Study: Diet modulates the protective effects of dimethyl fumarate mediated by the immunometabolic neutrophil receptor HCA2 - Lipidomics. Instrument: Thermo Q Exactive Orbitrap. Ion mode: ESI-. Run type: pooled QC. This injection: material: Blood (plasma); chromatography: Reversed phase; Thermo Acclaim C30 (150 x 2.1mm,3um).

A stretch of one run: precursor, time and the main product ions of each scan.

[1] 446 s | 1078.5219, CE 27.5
91.9751 = 46;
98.8752 = 8;
112.9871 = 100;
165.7984 = 8;
180.9744 = 12;
193.8700 = 8;
974.0648 = 11

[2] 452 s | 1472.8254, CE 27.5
158.0465 = 34;
275.9941 = 16;
306.0831 = 100;
538.5892 = 19;
634.0488 = 18;
813.8630 = 19;
820.7924 = 22;
834.6293 = 21;
1472.8185 = 63

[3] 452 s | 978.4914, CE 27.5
75.0100 = 6;
91.9748 = 37;
112.9870 = 100;
118.8643 = 6;
336.7078 = 8;
417.7462 = 7;
560.2009 = 8;
859.5960 = 10

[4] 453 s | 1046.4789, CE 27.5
73.8883 = 12;
91.9745 = 60;
112.9871 = 100;
119.0973 = 13;
132.9029 = 14;
144.8427 = 13;
180.9032 = 13;
180.9743 = 15;
256.2161 = 13;
441.3209 = 13;
578.1487 = 14;
614.2241 = 14;
751.4803 = 13;
869.9894 = 14

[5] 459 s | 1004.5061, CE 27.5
80.9347 = 8;
91.9718 = 29;
91.9783 = 40;
112.9872 = 100;
222.1589 = 8;
712.3525 = 9

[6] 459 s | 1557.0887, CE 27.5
112.3137 = 11;
162.6848 = 12;
211.2503 = 13;
253.2179 = 44;
255.9023 = 16;
258.7864 = 16;
279.2338 = 100;
280.2368 = 25;
338.3834 = 17;
370.6127 = 16;
370.6619 = 21;
673.5311 = 30;
740.5278 = 21;
741.5336 = 30;
857.5231 = 18;
1033.5173 = 22

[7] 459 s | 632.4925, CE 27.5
55.9338 = 5;
56.9921 = 6;
58.0476 = 5;
62.0941 = 6;
68.9263 = 7;
91.9718 = 23;
91.9782 = 39;
364.2538 = 9;
576.1102 = 7;
632.4933 = 100

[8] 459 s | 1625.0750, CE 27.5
112.9869 = 100;
114.5159 = 37;
128.7537 = 47;
143.9216 = 39;
158.8358 = 43;
216.2554 = 53;
385.4677 = 58;
409.3953 = 64;
414.2926 = 70;
1108.1444 = 73;
1283.7083 = 74

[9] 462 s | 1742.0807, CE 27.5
140.1116 = 43;
202.6592 = 57;
245.4631 = 64;
254.5561 = 64;
352.5939 = 64;
372.2697 = 63;
474.4589 = 66;
533.5405 = 86;
643.8986 = 72;
921.3391 = 100;
1377.5071 = 83;
1401.8102 = 84;
1698.0205 = 98

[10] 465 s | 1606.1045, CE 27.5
112.9866 = 6;
203.5107 = 7;
227.4241 = 8;
253.2184 = 24;
263.0068 = 10;
279.2334 = 100;
280.2358 = 21;
303.2342 = 64;
304.2367 = 16;
318.5702 = 9;
350.1217 = 9;
485.1417 = 11;
504.3117 = 12;
521.6020 = 11;
608.1412 = 10;
740.5200 = 16;
741.5197 = 15;
749.0128 = 11;
790.5459 = 19;
1084.8339 = 13;
1487.5400 = 14

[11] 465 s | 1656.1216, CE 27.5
125.4212 = 6;
130.8969 = 6;
157.5910 = 7;
162.8344 = 5;
191.0917 = 6;
203.4251 = 7;
258.0432 = 7;
266.8952 = 9;
279.2335 = 56;
303.2325 = 100;
307.3504 = 9;
332.9759 = 8;
699.0230 = 11;
790.5450 = 36;
983.9756 = 10

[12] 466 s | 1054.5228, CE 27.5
91.9740 = 47;
93.0557 = 5;
103.0083 = 5;
112.9871 = 100;
171.0835 = 6;
430.5222 = 7;
449.7459 = 5;
892.9217 = 6;
925.2013 = 7

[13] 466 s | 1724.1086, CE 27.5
122.8172 = 49;
123.2870 = 47;
125.6694 = 60;
138.4700 = 56;
188.9747 = 67;
252.8085 = 72;
484.3706 = 100;
903.7529 = 100

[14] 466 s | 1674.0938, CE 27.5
120.0209 = 41;
137.1392 = 46;
156.4253 = 56;
219.7553 = 60;
264.0751 = 61;
754.2045 = 85;
762.4795 = 90;
842.7620 = 87;
1452.5249 = 100

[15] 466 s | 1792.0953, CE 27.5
126.7561 = 39;
131.4926 = 46;
166.9834 = 48;
176.3593 = 54;
182.9930 = 52;
188.9969 = 51;
380.9085 = 70;
416.8330 = 68;
461.1952 = 99;
1185.0339 = 100

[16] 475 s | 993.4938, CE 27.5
91.9747 = 100;
136.8801 = 14;
152.9966 = 14;
153.9196 = 10;
241.0117 = 40;
255.2333 = 39;
303.2335 = 47;
371.7336 = 11;
391.2255 = 18;
401.6973 = 13;
445.2514 = 12;
525.5473 = 11;
553.2765 = 14;
799.6961 = 12;
824.5343 = 14;
857.5139 = 76;
970.2175 = 14

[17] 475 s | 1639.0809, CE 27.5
118.1975 = 3;
123.7827 = 3;
145.4542 = 3;
152.9973 = 3;
162.5233 = 3;
182.9230 = 3;
198.7784 = 4;
223.0017 = 10;
241.0126 = 23;
255.2330 = 25;
268.6602 = 4;
303.2324 = 25;
380.9526 = 5;
391.2271 = 14;
492.3064 = 5;
553.2816 = 17;
702.8690 = 6;
829.5961 = 5;
857.5221 = 100

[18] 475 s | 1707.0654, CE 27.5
132.6245 = 5;
140.3272 = 4;
178.6680 = 6;
189.7230 = 7;
196.0487 = 5;
223.0036 = 6;
241.0131 = 20;
255.2327 = 15;
287.9703 = 7;
303.2326 = 21;
303.8098 = 6;
391.2242 = 13;
460.6516 = 7;
553.2785 = 18;
789.4381 = 7;
857.5221 = 100;
1043.0253 = 10;
1073.7925 = 9;
1327.6473 = 9;
1374.6898 = 9;
1407.8505 = 10

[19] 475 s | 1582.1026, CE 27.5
124.4720 = 7;
143.3073 = 9;
143.6091 = 7;
153.7065 = 8;
192.0822 = 8;
209.7934 = 9;
253.2183 = 16;
279.2333 = 100;
333.5886 = 10;
335.5093 = 11;
564.8203 = 14;
581.4966 = 15;
884.1588 = 14

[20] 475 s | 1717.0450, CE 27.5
150.1153 = 33;
162.4049 = 32;
180.8676 = 41;
209.0464 = 37;
328.9667 = 38;
407.6246 = 48;
483.7132 = 46;
857.5143 = 100;
858.5223 = 89

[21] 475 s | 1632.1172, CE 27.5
279.2328 = 100;
301.2186 = 16;
303.2325 = 36;
305.6653 = 14;
354.2757 = 15;
497.9573 = 16;
592.4116 = 16;
790.5516 = 22;
1354.8496 = 20

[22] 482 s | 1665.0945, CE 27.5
135.9766 = 5;
139.4780 = 5;
159.2682 = 6;
162.3058 = 6;
179.4929 = 7;
185.9996 = 6;
198.4084 = 8;
211.8632 = 6;
227.4821 = 6;
241.0126 = 21;
245.6131 = 6;
281.2482 = 31;
303.2332 = 29;
345.6431 = 7;
352.7861 = 9;
579.2936 = 17;
633.8183 = 10;
883.5343 = 100;
890.1761 = 9

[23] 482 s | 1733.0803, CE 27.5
156.2494 = 10;
241.0133 = 29;
244.3896 = 12;
274.8206 = 14;
281.2489 = 35;
303.2345 = 19;
340.7772 = 14;
355.5913 = 14;
395.6859 = 15;
414.9830 = 15;
417.2429 = 24;
439.2332 = 15;
443.8240 = 16;
883.5341 = 100;
884.5393 = 84;
1123.4003 = 19;
1347.7941 = 26;
1562.7971 = 23

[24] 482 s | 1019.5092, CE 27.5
79.9170 = 15;
91.9759 = 37;
195.1825 = 15;
241.0121 = 23;
262.0226 = 16;
281.2481 = 37;
300.0384 = 15;
303.2329 = 24;
401.8079 = 17;
883.5397 = 100

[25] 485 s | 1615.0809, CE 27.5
134.5124 = 14;
171.5562 = 17;
203.5142 = 17;
209.7495 = 19;
214.3046 = 18;
241.0117 = 36;
247.9737 = 21;
255.2338 = 28;
279.2312 = 29;
539.6031 = 27;
601.4472 = 25;
833.5239 = 100;
834.5257 = 82;
918.1729 = 27;
1352.9454 = 32

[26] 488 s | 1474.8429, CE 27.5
116.0366 = 9;
154.0519 = 11;
158.0470 = 26;
188.8871 = 10;
189.0606 = 8;
306.0832 = 100;
307.2021 = 9;
394.4743 = 9;
442.5340 = 9;
532.0640 = 9;
964.6652 = 13;
1167.7555 = 24;
1474.8370 = 70

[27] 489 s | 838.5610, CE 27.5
78.9593 = 3;
91.9750 = 17;
168.0444 = 5;
230.9453 = 4;
259.2427 = 9;
267.2332 = 34;
303.2328 = 100;
443.3662 = 4;
489.3437 = 4;
492.3102 = 7

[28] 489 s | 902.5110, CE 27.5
91.9770 = 77;
113.0220 = 18;
165.0093 = 14;
167.8672 = 15;
241.0122 = 35;
255.2348 = 32;
279.2332 = 46;
303.2346 = 29;
304.2360 = 19;
563.8517 = 18;
779.4376 = 17;
834.5246 = 100

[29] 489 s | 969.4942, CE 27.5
67.0323 = 18;
91.9778 = 62;
130.8313 = 20;
241.0129 = 43;
255.2334 = 67;
267.9131 = 19;
279.2343 = 47;
553.2758 = 24;
833.5234 = 100

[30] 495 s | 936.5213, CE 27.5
91.9749 = 22;
112.9871 = 100;
116.9495 = 4;
123.9725 = 5;
127.9354 = 4;
258.7161 = 5;
305.8205 = 6;
351.2676 = 5;
460.4355 = 6;
513.7174 = 6;
603.3096 = 5;
646.0255 = 5;
831.2736 = 5

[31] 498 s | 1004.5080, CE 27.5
91.9753 = 36;
95.8663 = 7;
112.9872 = 100;
180.9750 = 10;
378.8493 = 9;
461.3065 = 10;
479.1486 = 9;
515.2827 = 9;
627.6460 = 9;
646.2709 = 11;
688.5397 = 10;
854.9244 = 11;
883.1878 = 10;
911.8223 = 9;
914.4180 = 11

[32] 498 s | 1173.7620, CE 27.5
91.9727 = 10;
91.9789 = 7;
250.3075 = 4;
257.1549 = 20;
314.9556 = 4;
605.3855 = 6;
804.6790 = 4;
938.1700 = 5;
955.5962 = 9;
1173.7635 = 100

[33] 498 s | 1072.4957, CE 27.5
91.9738 = 72;
112.9872 = 100;
180.9744 = 14;
341.9654 = 15;
404.8675 = 15;
847.5071 = 16

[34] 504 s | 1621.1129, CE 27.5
112.9871 = 60;
142.0950 = 7;
168.0437 = 8;
178.7042 = 8;
216.8962 = 7;
222.9973 = 8;
255.2304 = 13;
258.9064 = 10;
279.2347 = 12;
327.2322 = 12;
370.1974 = 9;
687.5440 = 100;
1013.7817 = 13;
1221.7401 = 12

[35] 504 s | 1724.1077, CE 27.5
152.9442 = 47;
198.4903 = 62;
327.2328 = 100;
438.3621 = 69;
440.9283 = 79;
830.6573 = 85;
968.3291 = 97;
1210.8016 = 78

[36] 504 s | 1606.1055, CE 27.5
123.8993 = 22;
176.3052 = 28;
215.9311 = 28;
255.2339 = 89;
277.2174 = 100;
326.8493 = 35;
327.2328 = 68;
444.4589 = 38;
470.2409 = 39;
497.2325 = 37;
1119.4125 = 51

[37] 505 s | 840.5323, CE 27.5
59.0136 = 13;
91.9776 = 51;
185.1438 = 14;
255.2336 = 100;
279.2334 = 17;
283.2435 = 79;
327.2327 = 97;
568.8608 = 21

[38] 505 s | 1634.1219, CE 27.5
115.5353 = 12;
115.7591 = 11;
123.6333 = 13;
200.4490 = 16;
202.8818 = 17;
216.8574 = 16;
241.0127 = 23;
273.6144 = 16;
446.2891 = 23;
469.0467 = 23;
743.2060 = 23;
828.5635 = 100;
1379.1565 = 25

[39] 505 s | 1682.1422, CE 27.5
174.8092 = 28;
186.0791 = 29;
203.9197 = 31;
207.4507 = 29;
217.4261 = 30;
255.2329 = 59;
279.3817 = 39;
281.2478 = 82;
283.2429 = 53;
285.1063 = 37;
327.2338 = 100;
328.2401 = 48;
533.6136 = 43;
552.4444 = 40;
835.1088 = 41;
998.2502 = 67;
1171.6863 = 47

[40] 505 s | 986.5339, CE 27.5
91.9738 = 45;
91.9794 = 19;
106.9411 = 13;
112.9870 = 100;
166.8709 = 11;
225.7905 = 12;
250.9251 = 11;
343.0628 = 13;
510.1150 = 11;
631.8718 = 14
